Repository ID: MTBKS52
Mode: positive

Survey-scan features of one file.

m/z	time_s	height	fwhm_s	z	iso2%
177.067	52	5.3e1	2	-	-
247.062	52	3.8e1	3	-	-
203.058	53	5.0e1	3	-	-
130.971	53	1.8e1	5	-	-
197.013	54	4.9e1	2	-	-
202.955	54	1.7e1	3	-	-
129.057	55	3.6e1	3	-	-
115.042	56	4.5e1	3	-	-
559.123	56	1.9e1	4	-	-
414.058	57	4.7e1	5	-	-
161.098	57	4.5e1	2	-	-
618.249	57	3.9e1	2	-	-
112.053	57	3.7e1	2	-	-
867.817	57	3.4e1	3	-	-
133.062	57	2.2e1	4	-	-
476.175	57	6.3e1	5	-	-
489.208	57	5.6e1	5	-	-
219.107	57	3.6e1	5	-	-
448.193	57	2.6e1	3	-	-
157.014	57	2.3e1	6	-	-
354.111	58	3.2e1	5	-	-
1139.271	58	1.8e1	3	-	-
836.145	58	4.9e1	4	-	-
503.238	58	1.8e1	4	-	-
314.096	58	1.2e1	4	-	-
859.136	59	6.2e1	4	-	-
495.033	59	3.4e1	5	-	-
463.075	60	2.6e1	5	-	-
141.964	60	1.1e1	2	-	-
116.035	60	8.2e0	7	-	-
322.984	60	1.8e1	2	-	-
494.017	61	1.6e1	4	-	-
561.070	61	1.0e1	3	-	-
138.061	62	3.2e1	8	-	-
115.041	62	1.8e1	3	-	-
128.951	62	1.3e1	10	-	-
231.000	63	2.1e1	4	-	-
129.018	64	1.1e1	8	-	-
277.039	64	6.2e1	9	-	-
231.978	64	1.7e1	2	-	-
141.959	64	1.7e1	5	-	-
161.049	65	1.0e1	4	-	-
202.956	65	8.3e0	3	-	-
143.043	65	1.9e1	6	-	-
543.149	65	1.9e1	5	-	-
189.042	66	2.3e1	6	-	-
157.018	66	3.3e1	15	-	-
185.013	66	3.2e1	9	-	-
247.053	67	4.9e1	7	-	-
322.976	67	2.7e1	7	-	-
205.958	67	2.2e1	5	-	-
333.976	67	1.8e1	2	-	-
101.025	67	1.1e1	5	-	-
147.078	68	2.4e1	12	-	-
139.046	69	1.6e1	4	-	-
129.025	69	1.4e1	4	-	-
159.956	69	1.0e1	4	-	-
325.046	70	2.0e1	6	-	-
143.036	70	1.0e1	2	-	-
276.123	70	5.9e1	4	-	-
117.943	71	8.1e0	5	-	-
138.055	72	1.1e1	7	-	-
115.967	72	8.1e0	4	-	-
113.966	73	2.9e1	13	-	-
158.966	74	2.5e1	8	-	-
110.012	74	7.9e0	6	-	-
276.002	74	3.2e1	4	-	-
306.017	74	1.3e1	5	-	-
152.062	75	2.8e1	5	-	-
382.090	75	2.3e1	6	-	-
130.972	75	1.9e1	8	-	-
102.092	76	1.4e1	5	-	-
138.060	76	8.1e0	5	-	-
396.049	77	2.1e1	3	-	-
101.028	77	1.8e1	4	-	-
127.040	78	1.5e1	7	-	-
116.071	78	8.3e0	5	-	-
136.064	78	3.8e1	3	-	-
189.042	78	2.7e1	10	-	-
115.043	78	2.4e1	18	-	-
350.078	78	2.0e1	4	-	-
503.219	79	1.5e1	3	-	-
203.056	79	1.0e1	3	-	-
124.040	80	3.0e1	5	-	-
130.965	80	2.3e1	6	-	-
147.080	81	8.9e0	3	-	-
170.011	81	9.8e0	3	-	-
222.065	82	2.3e1	3	-	-
114.975	82	1.2e1	11	-	-
130.972	83	1.9e1	6	-	-
134.044	83	1.2e1	5	-	-
191.019	83	1.0e1	5	-	-
141.964	83	4.4e1	19	-	-
269.981	85	2.1e1	5	-	-
285.959	85	1.7e1	5	-	-
158.966	85	3.0e1	10	-	-
104.055	85	2.7e1	4	-	-
102.094	85	1.9e1	15	-	-
127.043	85	1.1e1	6	-	-
465.986	86	2.8e1	4	-	-
283.954	86	1.4e1	5	-	-
115.040	86	1.3e1	11	-	-
314.987	86	1.0e1	5	-	-
369.966	86	8.1e0	3	-	-
308.100	88	2.6e1	4	-	-
431.978	88	1.4e1	7	-	-
118.090	88	8.1e0	7	-	-
228.060	88	2.7e1	3	-	-
123.014	88	2.6e1	4	-	-
130.053	89	3.4e1	3	-	-
187.028	89	2.9e1	4	-	-
123.009	89	2.7e1	4	-	-
189.126	89	3.2e1	4	-	-
338.190	89	2.1e1	4	-	-
514.146	89	1.3e1	6	-	-
440.992	90	5.7e1	4	-	-
147.034	90	3.8e1	3	-	-
348.079	90	3.5e1	6	-	-
322.598	90	3.4e1	5	-	-
248.041	90	2.6e1	3	-	-
263.961	90	2.5e1	3	-	-
643.176	90	2.3e1	5	-	-
682.919	90	1.5e1	2	-	-
201.962	90	3.7e1	4	-	-
230.995	90	2.8e1	3	-	-
436.997	90	1.2e1	5	-	-
155.980	90	1.1e1	4	-	-
148.064	92	1.4e1	5	-	-
128.956	93	2.3e1	12	-	-
113.970	94	3.2e1	6	-	-
263.967	94	1.3e1	2	-	-
381.080	95	1.1e1	3	-	-
130.053	95	3.8e1	5	-	-
130.050	96	3.4e1	8	-	-
114.974	96	1.3e1	8	-	-
187.949	96	8.1e0	5	-	-
228.971	97	3.8e1	5	-	-
229.973	97	1.2e1	4	-	-
292.133	97	1.4e1	5	-	-
182.086	98	1.9e1	8	-	-
160.115	98	8.1e0	8	-	-
143.962	99	1.4e1	5	-	-
323.090	99	1.9e1	6	-	-
322.598	100	3.5e1	7	-	-
104.108	100	1.1e1	2	-	-
121.070	101	2.1e1	5	-	-
166.065	101	3.3e1	6	-	-
643.184	102	3.2e1	15	-	-
117.942	102	1.3e1	4	-	-
147.050	102	8.1e0	3	-	-
111.031	103	8.5e0	3	-	-
330.073	104	2.2e1	4	-	-
113.969	104	3.0e1	5	-	-
142.964	104	8.1e0	4	-	-
156.968	107	8.9e0	2	-	-
145.934	107	2.0e1	6	-	-
348.077	108	1.4e1	5	-	-
130.055	108	3.5e1	10	-	-
514.131	108	3.3e1	6	-	-
644.178	108	9.1e0	6	-	-
330.069	109	5.8e1	3	-	-
114.972	110	1.2e1	4	-	-
158.967	110	4.9e1	22	-	-
229.161	111	5.3e1	7	-	-
166.065	112	4.3e1	4	-	-
538.138	112	3.9e1	4	-	-
298.575	112	3.2e1	4	-	-
215.974	112	9.1e0	5	-	-
130.052	113	5.0e1	5	-	-
524.204	113	1.3e1	3	-	-
261.068	113	7.9e0	4	-	-
450.211	113	1.7e1	3	-	-
152.058	114	2.6e1	4	-	-
219.056	114	1.2e1	3	-	-
241.161	115	4.4e1	4	-	-
159.030	115	1.5e1	6	-	-
170.050	115	6.0e1	3	-	-
142.053	116	1.7e1	3	-	-
188.064	116	1.7e1	3	-	-
169.016	116	4.5e1	5	-	-
252.071	118	1.3e1	2	-	-
121.069	118	1.7e1	3	-	-
115.966	118	9.1e0	6	-	-
130.971	119	3.8e1	18	-	-
158.007	119	1.5e1	3	-	-
158.966	120	6.3e1	9	-	-
307.097	120	2.5e1	4	-	-
114.973	120	1.1e1	3	-	-
116.073	122	2.5e1	2	-	-
780.319	122	2.0e1	3	-	-
133.111	122	5.2e1	4	-	-
269.103	123	1.0e1	4	-	-
186.967	124	2.0e1	3	-	-
130.968	125	3.9e1	4	-	-
117.944	125	8.1e0	5	-	-
229.156	125	1.7e1	5	-	-
155.003	126	1.2e1	6	-	-
143.958	126	1.0e1	5	-	-
141.963	127	6.1e1	14	-	-
102.095	127	1.6e1	8	-	-
